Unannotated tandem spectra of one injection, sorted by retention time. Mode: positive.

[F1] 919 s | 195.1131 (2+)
<195.113, 100>,<70.066, 16>,<98.061, 8>,<125.071, 8>,<167.118, 6>,<122.097, 2>,<154.074, 1>,<80.050, 1>

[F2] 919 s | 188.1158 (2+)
<165.113, 100>,<84.045, 76>,<188.116, 72>,<133.597, 57>,<102.055, 50>,<183.149, 39>,<156.108, 36>,<246.182, 29>,<100.592, 29>,<130.050, 27>,<117.103, 26>,<228.171, 25>,<169.097, 19>,<179.111, 19>

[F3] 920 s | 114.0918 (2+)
<114.092, 100>,<96.081, 6>,<79.055, 5>,<72.082, 5>,<69.071, 4>,<72.045, 3>,<60.045, 2>,<77.944, 1>,<97.065, 1>,<68.050, 1>,<95.188, 1>,<107.881, 1>,<72.896, 1>,<131.260, 1>

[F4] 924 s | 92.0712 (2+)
<92.071, 100>,<74.061, 85>,<56.050, 63>,<70.511, 7>,<73.479, 7>,<54.127, 6>,<73.473, 6>,<73.549, 5>,<65.128, 5>,<58.937, 5>,<73.535, 5>,<65.132, 5>,<83.534, 5>,<87.378, 5>

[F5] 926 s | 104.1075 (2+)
<104.107, 100>,<60.082, 22>,<87.045, 4>,<58.066, 3>,<86.061, 2>,<69.034, 1>

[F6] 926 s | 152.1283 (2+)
<59.050, 100>,<73.066, 17>,<135.102, 16>,<117.092, 14>

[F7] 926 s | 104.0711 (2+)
<60.082, 100>,<87.045, 19>,<58.066, 14>,<86.061, 9>,<69.034, 6>,<86.097, 5>,<59.074, 5>

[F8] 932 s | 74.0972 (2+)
<74.097, 100>,<56.050, 2>,<70.175, 1>,<70.169, 1>,<67.394, 1>,<91.117, 1>,<70.160, 1>,<77.944, 1>,<67.374, 1>,<70.189, 1>,<64.766, 1>,<70.149, 1>,<76.245, 1>,<76.274, 1>

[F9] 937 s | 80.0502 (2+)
<80.050, 100>,<53.039, 2>

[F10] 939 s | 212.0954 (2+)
<195.113, 100>,<212.095, 39>,<70.066, 16>,<125.071, 10>,<98.061, 9>

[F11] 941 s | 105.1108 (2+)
<105.111, 100>,<61.085, 11>,<60.082, 8>,<103.055, 1>,<76.559, 1>,<107.875, 1>,<73.582, 1>,<86.357, 1>,<76.711, 1>,<70.617, 1>,<80.136, 1>,<58.066, 1>,<83.477, 1>,<76.786, 1>

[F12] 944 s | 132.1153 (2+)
<115.095, 100>,<73.085, 40>,<72.082, 23>,<114.092, 7>,<86.097, 6>,<73.048, 6>,<72.045, 5>

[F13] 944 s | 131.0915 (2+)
<114.092, 100>,<72.082, 61>,<72.045, 11>

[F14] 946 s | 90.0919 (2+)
<72.082, 100>,<55.055, 61>,<90.092, 30>,<73.066, 24>

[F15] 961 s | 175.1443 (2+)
<175.144, 100>,<84.081, 94>,<130.086, 72>,<130.123, 12>,<67.055, 5>,<158.118, 4>

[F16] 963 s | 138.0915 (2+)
<121.065, 100>,<103.055, 7>,<76.726, 5>,<154.481, 5>,<80.100, 5>,<154.467, 4>,<83.561, 4>,<77.943, 4>

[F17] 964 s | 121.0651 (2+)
<121.065, 100>,<103.055, 29>,<93.070, 28>,<91.055, 23>,<95.050, 15>,<105.045, 9>,<53.039, 4>,<77.039, 4>

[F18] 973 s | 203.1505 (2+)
<203.150, 100>,<70.066, 50>,<172.108, 35>,<116.071, 30>,<133.097, 17>,<71.061, 17>,<88.088, 11>,<115.087, 10>,<158.129, 8>,<71.050, 2>,<79.297, 2>,<77.944, 2>

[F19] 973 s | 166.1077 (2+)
<166.107, 100>,<148.097, 41>,<120.081, 35>,<67.055, 30>,<102.022, 24>,<113.060, 20>,<71.050, 20>,<95.050, 14>,<56.050, 12>,<85.066, 12>,<143.030, 11>,<120.033, 10>,<100.025, 6>,<131.070, 6>

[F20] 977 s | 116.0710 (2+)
<70.066, 100>,<116.071, 29>

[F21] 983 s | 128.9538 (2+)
<128.954, 100>,<62.983, 20>,<96.225, 4>,<131.930, 4>,<107.876, 4>,<77.942, 4>,<73.157, 3>,<77.804, 3>,<100.076, 3>,<76.319, 3>,<136.475, 3>,<64.415, 3>,<73.194, 3>,<73.938, 3>

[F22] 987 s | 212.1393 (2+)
<195.113, 100>,<212.139, 29>,<70.066, 17>,<98.061, 11>,<125.071, 10>,<58.066, 7>,<72.081, 7>,<90.092, 5>,<123.011, 5>,<167.118, 4>

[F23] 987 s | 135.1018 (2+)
<73.066, 100>,<59.050, 94>,<125.071, 80>,<76.321, 36>,<73.172, 35>,<79.673, 32>,<107.878, 31>,<91.183, 30>,<73.128, 30>,<79.623, 29>,<153.862, 28>,<131.918, 28>,<79.543, 28>,<86.968, 28>

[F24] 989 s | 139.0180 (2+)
<122.069, 100>,<104.058, 12>,<56.966, 8>,<94.074, 8>,<92.058, 8>

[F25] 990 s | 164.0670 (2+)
<100.025, 100>,<118.035, 33>,<82.014, 23>,<123.041, 11>,<141.051, 5>

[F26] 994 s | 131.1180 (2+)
<114.092, 100>,<72.082, 53>,<131.118, 27>,<72.045, 9>

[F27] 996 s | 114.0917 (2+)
<114.092, 100>,<79.055, 6>,<96.081, 4>,<69.071, 4>,<68.050, 2>,<72.082, 2>,<86.365, 1>,<83.086, 1>,<97.065, 1>,<55.055, 1>,<79.532, 1>,<79.400, 1>,<54.128, 1>,<79.470, 1>

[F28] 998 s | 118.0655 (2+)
<118.065, 100>,<72.082, 77>,<95.050, 31>,<105.045, 27>,<53.040, 14>,<77.040, 13>,<55.055, 6>,<80.148, 6>,<107.886, 5>,<80.045, 5>,<83.748, 4>,<121.790, 4>,<80.186, 4>,<91.725, 4>

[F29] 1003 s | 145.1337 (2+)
<86.097, 100>,<145.134, 79>,<128.107, 79>,<69.071, 17>,<72.045, 8>,<121.967, 7>,<86.363, 6>,<80.120, 5>,<72.082, 5>,<73.703, 4>,<76.732, 4>,<96.223, 4>,<121.785, 4>,<80.276, 4>

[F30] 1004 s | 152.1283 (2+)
<59.050, 100>,<134.081, 22>,<117.091, 15>,<135.102, 12>,<73.065, 11>,<69.034, 9>,<99.045, 6>,<57.034, 6>,<98.061, 6>,<116.071, 6>

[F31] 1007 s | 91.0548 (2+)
<91.055, 100>,<65.039, 12>,<79.967, 3>,<73.443, 3>,<70.480, 3>,<76.601, 3>,<67.722, 2>,<70.511, 2>,<70.653, 2>,<70.523, 2>,<70.549, 2>,<76.677, 2>,<77.945, 2>,<70.544, 2>

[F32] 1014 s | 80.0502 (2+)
<80.050, 100>,<53.039, 2>

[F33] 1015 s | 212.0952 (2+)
<212.095, 100>,<195.113, 24>,<70.066, 6>,<58.066, 5>,<72.082, 4>,<98.061, 3>,<90.092, 3>,<123.011, 3>,<125.071, 3>,<88.076, 2>,<167.118, 1>,<168.069, 1>,<59.050, 1>

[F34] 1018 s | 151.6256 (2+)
<151.626, 100>,<58.066, 32>,<59.074, 28>,<128.623, 9>,<114.128, 5>,<84.081, 4>,<60.082, 3>,<74.061, 3>,<59.050, 2>

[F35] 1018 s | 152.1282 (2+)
<59.050, 100>,<152.127, 77>,<58.066, 22>,<59.074, 16>,<73.066, 14>,<134.082, 13>,<117.091, 12>,<135.102, 10>,<69.034, 8>

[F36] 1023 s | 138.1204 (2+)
<121.065, 100>,<103.055, 9>,<91.055, 8>,<93.071, 8>,<95.050, 4>

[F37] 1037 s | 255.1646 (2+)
<255.164, 100>,<196.116, 26>,<70.066, 14>,<71.069, 7>,<125.071, 7>,<98.061, 6>,<195.113, 6>,<126.075, 6>,<195.133, 6>,<99.064, 4>,<168.122, 4>,<238.138, 3>,<123.100, 2>

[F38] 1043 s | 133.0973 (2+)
<70.066, 100>,<116.071, 43>,<115.087, 8>

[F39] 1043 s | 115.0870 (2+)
<70.066, 100>,<115.087, 27>,<97.077, 7>

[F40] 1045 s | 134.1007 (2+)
<71.069, 100>,<117.074, 47>,<70.066, 36>,<116.090, 5>,<80.121, 5>,<96.226, 4>,<76.850, 4>

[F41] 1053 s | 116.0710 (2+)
<70.066, 100>,<116.071, 29>

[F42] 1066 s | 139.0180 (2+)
<122.068, 100>,<104.058, 11>,<56.966, 9>,<94.074, 7>,<92.058, 6>

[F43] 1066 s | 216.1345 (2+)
<216.135, 100>,<199.108, 90>,<85.040, 19>,<84.081, 15>,<181.097, 8>,<169.097, 5>,<115.051, 5>,<70.029, 5>,<129.102, 5>,<171.114, 4>,<143.045, 4>,<60.045, 4>

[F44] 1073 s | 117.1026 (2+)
<100.076, 100>,<71.069, 27>,<57.071, 11>,<59.050, 10>,<70.066, 8>,<56.050, 7>

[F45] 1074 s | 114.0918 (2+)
<114.092, 100>,<79.055, 7>,<96.082, 6>,<68.050, 5>,<69.071, 3>,<86.357, 3>,<79.083, 1>,<79.113, 1>,<107.869, 1>,<79.162, 1>,<77.935, 1>,<86.326, 1>,<79.142, 1>,<79.077, 1>

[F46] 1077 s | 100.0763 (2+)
<100.076, 100>,<57.071, 12>,<56.050, 7>,<83.086, 2>,<82.066, 2>,<73.460, 2>,<87.478, 2>,<73.491, 2>,<86.358, 2>,<73.469, 2>,<76.667, 2>,<76.651, 2>,<77.937, 2>,<87.418, 2>

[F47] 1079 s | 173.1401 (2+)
<173.140, 100>,<156.113, 44>,<114.092, 37>,<113.108, 18>,<72.082, 14>,<115.087, 8>,<131.118, 6>,<86.358, 2>,<96.222, 2>,<76.704, 2>

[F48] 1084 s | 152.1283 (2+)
<59.050, 100>,<73.066, 15>,<135.102, 13>,<117.091, 12>,<89.060, 6>,<80.050, 4>

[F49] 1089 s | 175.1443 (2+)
<86.097, 100>,<158.118, 29>,<175.144, 16>,<112.112, 15>,<69.071, 6>

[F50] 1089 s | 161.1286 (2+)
<84.081, 100>,<130.086, 98>,<70.066, 58>,<72.082, 57>,<161.128, 39>,<144.102, 31>

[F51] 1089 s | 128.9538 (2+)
<128.954, 100>,<62.983, 19>,<107.878, 4>,<77.943, 4>,<78.944, 4>,<136.733, 4>,<78.986, 4>,<78.928, 3>,<82.351, 3>,<75.513, 3>,<82.474, 3>,<72.398, 3>,<78.787, 3>,<78.829, 3>

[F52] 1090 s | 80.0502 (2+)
<80.050, 100>,<53.039, 2>

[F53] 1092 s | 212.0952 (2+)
<212.095, 100>,<195.113, 15>,<58.066, 5>,<72.081, 4>,<123.011, 3>,<70.066, 3>,<90.092, 3>,<88.076, 2>,<125.071, 1>,<98.060, 1>,<59.050, 1>,<168.069, 1>

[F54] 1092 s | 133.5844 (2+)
<110.072, 100>,<55.055, 57>,<82.053, 39>,<125.071, 34>,<122.072, 33>,<83.061, 21>,<81.046, 15>,<95.061, 13>,<83.043, 8>,<93.046, 8>,<76.147, 8>,<70.118, 6>,<79.526, 6>,<76.215, 5>

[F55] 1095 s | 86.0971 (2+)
<86.097, 100>,<69.071, 7>,<69.034, 3>,<76.632, 1>,<95.970, 1>,<70.444, 1>,<73.472, 1>,<70.504, 1>,<80.000, 1>,<73.408, 1>,<77.943, 1>,<73.414, 1>,<67.708, 1>,<76.564, 1>

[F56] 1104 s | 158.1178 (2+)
<158.118, 100>,<112.112, 67>,<84.081, 5>,<69.071, 3>

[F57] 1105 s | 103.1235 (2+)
<86.097, 100>,<69.071, 9>

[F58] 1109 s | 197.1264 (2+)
<197.126, 100>,<107.877, 5>,<112.037, 5>,<154.452, 5>,<80.018, 4>,<77.944, 4>,<76.433, 4>,<154.422, 4>,<54.127, 3>,<73.488, 3>,<121.788, 3>,<76.835, 3>,<76.732, 3>,<91.772, 3>

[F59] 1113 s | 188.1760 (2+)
<188.176, 100>,<72.082, 89>,<100.076, 57>,<171.149, 56>,<117.103, 19>,<84.081, 4>,<96.223, 4>,<79.889, 4>,<154.163, 4>,<159.060, 4>,<83.426, 4>,<79.904, 4>,<58.066, 4>,<107.878, 4>

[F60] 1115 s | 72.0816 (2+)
<72.082, 100>,<55.055, 2>,<86.765, 1>,<79.386, 1>,<86.813, 1>,<86.807, 1>

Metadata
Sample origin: Homo sapiens
MS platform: Thermo Q Exactive HF hybrid Orbitrap
Sample: material: feces; clinical group: peanut allergic; time: infancy; allergic infant: Allergic infant; chromatography: HILIC; SeQuant ZIC-pHILIC (150 x 2.1 mm,5um)
Dataset: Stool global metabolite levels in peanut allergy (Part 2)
